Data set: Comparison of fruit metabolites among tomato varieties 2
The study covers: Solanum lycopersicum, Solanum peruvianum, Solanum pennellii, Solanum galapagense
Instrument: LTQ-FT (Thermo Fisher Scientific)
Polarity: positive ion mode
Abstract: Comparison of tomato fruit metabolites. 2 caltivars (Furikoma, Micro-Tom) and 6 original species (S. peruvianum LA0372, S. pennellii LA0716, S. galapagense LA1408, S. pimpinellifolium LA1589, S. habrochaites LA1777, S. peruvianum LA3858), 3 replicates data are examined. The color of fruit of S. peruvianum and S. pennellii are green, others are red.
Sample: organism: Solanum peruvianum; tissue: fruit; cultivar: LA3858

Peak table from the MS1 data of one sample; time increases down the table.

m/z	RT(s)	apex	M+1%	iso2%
265.951	363	5.6e3	-	-
1218.576	364	1.2e4	-	-
811.903	364	1.1e4	-	-
325.123	374	3.5e4	-	-
361.134	374	3.2e4	-	-
379.038	374	1.8e4	-	-
204.087	376	4.4e4	-	-
705.187	376	2.0e4	-	-
307.102	376	1.6e4	-	-
235.165	378	3.2e4	-	-
639.234	378	2.7e4	-	-
885.251	378	2.2e4	-	-
384.150	378	1.7e4	-	-
810.898	378	1.3e4	-	-
315.128	379	7.6e4	-	-
219.027	379	3.3e4	-	-
446.186	381	8.8e4	-	-
191.103	381	5.7e4	-	-
343.123	381	4.9e4	-	-
493.117	381	2.8e4	-	-
495.114	381	2.4e4	-	-
382.083	381	2.3e4	-	-
279.048	381	1.9e4	-	-
441.100	383	3.1e4	-	-
219.027	383	2.5e4	-	-
380.032	384	6.6e4	17	-
783.215	384	6.4e4	-	-
157.061	384	5.4e4	-	-
249.206	384	4.9e4	-	-
818.277	384	4.6e4	-	-
723.181	384	2.4e4	-	-
378.040	384	1.5e4	-	-
204.087	386	5.2e4	-	-
1065.310	386	4.9e4	-	-
388.180	388	3.3e4	-	-
342.139	388	2.0e4	-	-
431.140	388	1.9e4	-	-
326.111	388	1.4e4	-	-
324.207	388	1.3e4	-	-
593.192	388	1.2e4	-	-
847.292	389	6.4e4	30	-
289.092	389	4.1e4	-	-
487.159	389	2.8e4	-	-
1117.388	389	2.5e4	119	-
505.169	389	2.1e4	-	-
430.192	389	1.9e4	-	-
1108.382	389	1.8e4	-	-
490.177	391	8.0e4	18	-
458.187	391	4.1e4	-	-
382.083	391	3.5e4	-	-
685.225	391	3.4e4	-	-
280.085	391	2.7e4	-	-
1029.361	391	2.4e4	-	-
307.102	391	1.9e4	-	-
383.077	391	1.9e4	-	-
1369.471	393	8.5e4	57	24
388.181	393	7.3e4	-	-
523.186	393	6.7e4	-	-
1198.413	393	5.8e4	93	-
361.134	393	4.9e4	-	-
1189.409	393	4.0e4	-	-
1027.858	393	2.1e4	-	-
1103.702	393	1.3e4	-	-
667.229	394	6.9e4	29	-
504.192	394	3.2e4	-	-
1369.972	394	2.9e4	168	-
649.207	394	2.7e4	-	-
1027.327	394	2.3e4	40	-
811.272	394	1.9e4	-	-
649.231	394	9.4e3	-	-
1198.873	394	8.5e3	-	-
1028.359	396	7.9e4	-	-
207.159	396	1.5e4	-	-
286.096	396	1.5e4	-	-
222.097	398	5.4e4	-	-
394.310	398	1.5e4	-	-
505.183	398	1.1e4	-	-
380.032	400	6.9e4	-	-
1065.310	400	4.0e4	39	-
1044.381	400	4.0e4	58	-
702.252	400	1.4e4	-	-
593.192	401	9.0e4	-	-
1019.295	401	8.5e4	-	-
222.097	401	6.4e4	-	-
839.232	401	3.0e4	-	-
236.184	401	3.0e4	-	-
951.396	401	1.7e4	-	-
379.038	403	3.9e4	-	-
195.088	403	1.8e4	-	-
522.195	403	8.4e3	-	-
263.016	405	6.7e4	-	-
543.132	405	6.1e4	-	-
225.060	405	5.2e4	-	-
377.041	405	4.5e4	-	-
522.203	405	4.4e4	-	-
294.264	405	3.6e4	-	-
783.215	405	2.1e4	-	-
818.277	405	2.1e4	-	-
885.248	405	1.7e4	-	-
242.087	407	5.3e4	-	-
981.473	407	2.1e4	105	-
360.146	407	2.1e4	-	-
611.287	407	1.8e4	-	-
381.084	407	9.8e3	-	-
607.172	408	9.7e4	24	-
609.270	408	4.5e4	35	-
476.161	408	4.0e4	-	-
378.039	408	1.6e4	-	-
324.207	408	9.3e3	-	-
308.001	408	7.8e3	-	-
249.206	410	5.6e4	-	-
204.087	410	2.8e4	-	-
441.100	410	1.8e4	-	-
195.088	410	1.7e4	-	-
1027.382	410	1.7e4	-	-
540.612	410	1.5e4	-	-
235.182	410	1.5e4	-	-
266.233	410	1.3e4	-	-
624.199	410	1.2e4	-	-
309.998	410	1.0e4	-	-
425.177	412	5.2e4	-	-
571.225	412	4.9e4	-	-
605.204	412	1.4e4	-	-
609.291	413	2.1e4	-	-
376.043	413	1.8e4	-	-
381.035	415	1.3e4	-	-
323.097	418	9.8e4	-	-
325.043	418	6.6e4	-	-
340.123	418	6.6e4	-	-
339.092	420	4.9e4	-	-
324.128	422	5.7e4	-	-
453.207	422	5.5e4	-	-
650.205	422	5.0e4	-	-
256.129	425	2.9e4	-	-
476.174	425	2.6e4	-	-
376.029	425	1.0e4	-	-
154.086	427	4.0e4	-	-
195.113	430	5.1e4	-	-
190.071	430	1.6e4	-	-
195.087	433	2.0e4	-	-
378.025	433	1.1e4	-	-
115.086	435	1.7e4	-	-
810.874	435	1.3e4	-	-
360.149	440	4.4e4	-	-
540.610	442	2.2e4	-	-
266.232	442	1.9e4	-	-
198.185	442	1.6e4	-	-
263.016	442	1.1e4	-	-
249.206	443	5.1e4	-	-
268.104	445	6.0e4	-	-
818.408	447	1.7e4	-	-
171.113	447	9.6e3	-	-
339.154	448	4.6e4	-	-
1119.715	448	9.5e3	-	-
250.209	448	9.0e3	-	-
610.210	448	8.0e3	-	-
811.414	450	7.6e4	-	-
382.029	450	1.3e4	-	-
391.284	450	1.3e4	-	-
1139.643	450	1.0e4	-	-
379.038	451	5.1e4	-	-
242.087	451	1.1e4	-	-
252.217	451	9.6e3	-	-
150.058	451	8.1e3	-	-
810.431	451	7.3e3	79	-
811.915	453	2.3e4	-	-
609.289	453	2.3e4	-	-
195.087	453	2.1e4	-	-
293.008	453	1.5e4	-	-
363.995	453	1.2e4	-	-
810.372	455	1.5e4	-	-
1118.716	456	1.6e4	-	-
249.206	458	5.2e4	-	-
266.232	458	2.0e4	-	-
308.000	458	1.4e4	-	-
324.206	458	1.0e4	-	-
195.029	458	5.2e3	-	-
236.184	460	2.9e4	-	-
143.118	460	8.8e3	-	-
540.945	463	2.2e4	-	-
351.013	463	9.5e3	-	-
230.987	464	5.6e3	-	-
210.061	466	3.3e4	-	-
541.280	466	7.6e3	-	-
204.086	466	7.4e3	-	-
294.263	468	2.8e4	-	-
380.036	468	6.7e3	-	-
230.990	469	7.0e4	-	-
198.185	469	1.3e4	-	-
818.912	469	9.2e3	-	-
252.217	471	9.3e3	-	-
210.061	472	6.5e4	-	-
234.061	472	3.0e4	-	-
437.972	474	1.1e4	-	-
552.176	474	7.0e3	-	-
409.019	476	4.0e4	-	-
193.034	476	1.7e4	-	-
377.041	477	4.9e4	-	-
234.061	477	4.7e4	-	-
324.207	477	1.4e4	-	-
376.041	479	2.0e4	-	-
266.232	479	1.5e4	-	-
1002.439	479	1.2e4	-	-
409.019	480	4.3e4	-	-
402.087	480	3.8e4	-	-
204.086	482	9.8e3	-	-
810.432	482	9.0e3	-	-
601.045	484	2.0e4	-	-
802.309	484	8.4e3	-	-
236.184	486	2.6e4	-	-
305.087	486	1.4e4	-	-
308.021	486	1.2e4	-	-
619.056	486	1.1e4	-	-
1102.663	486	8.1e3	-	-
1119.724	486	7.6e3	-	-
171.112	486	6.5e3	-	-
193.034	487	5.0e4	-	-
256.043	487	9.3e3	-	-
287.222	487	8.3e3	-	-
379.042	487	5.2e3	-	-
692.074	489	1.6e4	-	-
599.057	489	1.2e4	-	-
500.549	489	9.8e3	-	-
326.072	489	8.3e3	-	-
407.030	489	6.9e3	-	-
402.087	491	5.5e4	-	-
438.980	491	2.7e4	-	-
236.184	491	2.5e4	-	-
238.092	491	1.8e4	-	-
577.087	491	1.7e4	-	-
236.114	491	6.7e3	-	-
427.030	491	6.1e3	-	-
500.041	491	5.7e3	-	-
385.056	493	6.9e3	-	-
385.061	494	4.9e4	15	-
404.034	494	3.1e4	-	-
769.114	494	2.3e4	-	-
1153.164	494	1.2e4	-	-
218.066	494	7.7e3	-	-
810.875	494	5.6e3	-	-
423.017	496	7.7e4	-	-
193.034	496	5.4e4	-	-
631.007	496	1.8e4	-	-
308.021	496	1.5e4	-	-
407.043	496	1.3e4	-	-
604.047	496	7.6e3	-	-
609.290	498	2.0e4	-	-
786.141	498	1.5e4	-	-
437.972	498	1.2e4	-	-
310.113	498	1.2e4	-	-
322.113	498	9.5e3	-	-
438.980	499	3.3e4	-	-
195.088	499	2.3e4	-	-
204.087	499	1.7e4	-	-
1101.660	499	8.7e3	-	-
1153.669	499	8.6e3	-	-
541.281	499	8.6e3	-	-
823.033	499	8.4e3	-	-
788.089	499	6.9e3	-	-
402.087	501	5.8e4	-	-
210.059	501	7.2e3	-	-
409.019	503	4.2e4	-	-
500.048	503	2.9e4	-	-
596.061	503	2.3e4	42	-
340.124	503	2.1e4	-	-
424.020	503	1.2e4	-	-
143.118	503	1.2e4	-	-
1098.953	503	1.1e4	-	-
232.988	503	9.7e3	-	-
700.060	503	6.0e3	-	-
438.973	503	4.6e3	-	-
423.022	505	5.0e3	-	-
791.083	506	8.1e3	-	-
425.015	506	7.5e3	-	-
379.033	506	6.2e3	-	-
193.034	508	4.9e4	-	-
204.087	508	2.1e4	-	-
323.097	508	9.9e3	-	-
409.012	508	5.9e3	-	-
249.206	510	5.0e4	-	-
404.536	510	9.1e3	-	-
231.993	510	7.5e3	-	-
245.077	513	2.9e4	-	-
801.306	513	2.0e4	-	-
204.087	513	1.8e4	-	-
211.064	513	8.2e3	-	-
407.043	515	1.2e4	-	-
378.042	515	7.5e3	-	-
234.061	518	8.7e4	-	-
906.426	518	2.6e4	-	-
222.097	518	9.6e3	-	-
286.103	520	2.8e4	-	-
1002.941	520	1.3e4	-	-
230.990	521	6.7e4	-	-
249.206	521	4.3e4	-	-
210.062	521	5.2e3	-	-
236.114	521	4.9e3	-	-
210.061	523	7.6e4	-	-
409.019	523	4.0e4	-	-
381.035	523	1.5e4	-	-
609.298	523	7.7e3	-	-
239.212	523	6.0e3	-	-
1119.723	523	5.8e3	-	-
906.928	525	2.5e4	-	-
198.185	525	1.7e4	-	-
256.043	525	6.7e3	-	-
234.061	527	4.5e4	-	-
195.088	527	2.4e4	-	-
810.932	527	5.5e3	-	-
230.990	528	5.9e4	-	-
540.945	528	1.3e4	-	-
454.130	528	9.7e3	-	-
245.077	530	3.3e4	-	-
171.113	532	1.2e4	-	-
1101.659	532	6.0e3	-	-
294.264	533	2.8e4	21	-
230.990	535	4.7e4	-	-
286.103	535	3.1e4	-	-
437.103	535	1.1e4	-	-
218.066	535	1.1e4	-	-
177.039	535	7.0e3	-	-
402.087	537	2.2e4	-	-
907.429	538	1.4e4	-	-
541.281	538	7.5e3	-	-
195.088	540	1.7e4	-	-
308.000	540	1.0e4	-	-
250.209	540	7.7e3	-	-
1102.664	540	5.2e3	-	-
308.091	542	3.9e4	-	-
1495.797	542	9.5e3	-	-
340.123	542	5.2e3	-	-
230.990	543	4.2e4	-	-
604.621	543	8.3e3	-	-
249.206	545	3.7e4	-	-
198.185	545	1.4e4	-	-
378.285	545	6.2e3	-	-
235.183	545	3.8e3	-	-
234.061	547	3.0e4	-	-
360.150	547	1.0e4	-	-
601.046	547	7.0e3	-	-
378.046	547	5.2e3	-	-
410.022	547	5.2e3	-	-
171.113	548	1.2e4	-	-
207.159	548	1.2e4	-	-
234.061	550	3.7e4	-	-
287.221	550	6.1e3	-	-
266.232	552	1.8e4	-	-
206.066	552	1.2e4	-	-
268.104	552	8.5e3	-	-
1101.726	552	5.8e3	-	-
143.118	554	9.6e3	-	-
610.273	555	2.3e4	-	-
195.088	555	1.8e4	-	-
437.972	555	7.3e3	-	-
171.113	557	9.3e3	-	-
252.217	559	1.1e4	-	-
612.206	559	5.7e3	-	-
230.990	560	2.8e4	-	-
198.185	560	1.5e4	-	-
224.186	560	6.7e3	-	-
294.264	562	2.9e4	-	-
818.410	562	1.2e4	-	-
811.376	562	4.6e3	-	-
249.209	562	3.0e3	-	-
610.211	565	7.0e3	-	-
246.080	565	3.4e3	-	-
381.035	567	1.6e4	-	-
236.184	569	2.9e4	-	-
234.061	569	2.1e4	-	-
193.034	569	1.2e4	-	-
541.280	569	7.2e3	-	-
281.008	569	6.9e3	-	-
376.045	572	5.7e3	-	-
236.114	572	4.8e3	-	-
391.284	574	1.1e4	-	-
163.060	574	5.2e3	-	-
818.912	575	1.0e4	-	-
204.087	577	1.3e4	-	-
207.159	577	9.8e3	-	-
607.264	577	5.6e3	-	-
609.241	577	3.0e3	-	-
287.221	579	6.3e3	-	-
236.184	580	2.6e4	-	-
210.061	580	2.2e4	-	-
252.217	580	1.2e4	-	-
308.000	580	1.0e4	-	-
359.751	580	7.7e3	-	-
753.065	580	7.3e3	-	-
1146.747	580	6.7e3	-	-
541.280	580	6.7e3	-	-
339.155	580	5.9e3	-	-
551.351	582	1.1e4	-	-
539.617	582	9.4e3	-	-
359.746	582	5.8e3	-	-
378.038	584	2.0e4	-	-
382.028	584	9.2e3	-	-
469.353	584	9.0e3	-	-
325.113	584	8.1e3	-	-
609.298	584	7.7e3	-	-
222.097	584	4.0e3	-	-
